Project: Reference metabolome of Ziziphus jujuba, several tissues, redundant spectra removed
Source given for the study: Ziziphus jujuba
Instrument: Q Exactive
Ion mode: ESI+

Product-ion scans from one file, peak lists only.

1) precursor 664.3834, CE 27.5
VS (>60%)	124.0394
W (<5%)	664.3831, 80.0501, 96.0449

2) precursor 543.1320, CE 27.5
VS (>60%)	543.1317
M (5-25%)	381.0793

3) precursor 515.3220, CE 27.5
VS (>60%)	114.1278
M (5-25%)	72.0814, 515.3213, 58.0659

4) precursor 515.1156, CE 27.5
VS (>60%)	515.1158
W (<5%)	114.0916, 85.0290, 98.9756, 219.0175, 281.0711, 245.0510, 173.0300, 189.0069, 261.0287, 208.9983, 341.1563, 158.9965, 56.9655, 116.9861, 160.0970, 185.0294, 201.0080, 127.0381, 110.9757, 119.0189, 170.9965, 177.0077, 209.0495, 295.1523, 335.0277, 97.0288, 161.0291, 191.0380, 237.0284, 272.0620, 131.0192, 232.8107, 243.0161, 247.0513, 455.9774

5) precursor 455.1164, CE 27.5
VS (>60%)	112.8959
S (25-60%)	455.1155

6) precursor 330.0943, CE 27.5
VS (>60%)	330.0942
W (<5%)	204.0153, 325.9334, 53.0289

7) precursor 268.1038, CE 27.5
VS (>60%)	136.0616
M (5-25%)	268.1036

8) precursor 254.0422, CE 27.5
VS (>60%)	254.0424
M (5-25%)	123.0550, 114.0914, 56.9655, 102.9168, 50.0590, 148.8432, 154.8126, 88.9243

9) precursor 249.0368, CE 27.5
VS (>60%)	249.0369
M (5-25%)	98.9757, 116.0708, 94.9303, 118.0865, 70.0657, 232.0494
W (<5%)	55.0084

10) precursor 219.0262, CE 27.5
VS (>60%)	219.0263
S (25-60%)	60.0563, 165.8806
M (5-25%)	53.9110

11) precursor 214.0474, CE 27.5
VS (>60%)	214.0472
M (5-25%)	51.0555, 52.9013, 67.0253

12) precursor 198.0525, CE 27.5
VS (>60%)	198.0523
S (25-60%)	71.3033
M (5-25%)	135.6227, 170.5780, 87.0453

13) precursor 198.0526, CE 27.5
VS (>60%)	198.0526
M (5-25%)	70.8653, 70.8692
W (<5%)	75.0928, 111.7004, 115.6472, 63.1793, 116.5800
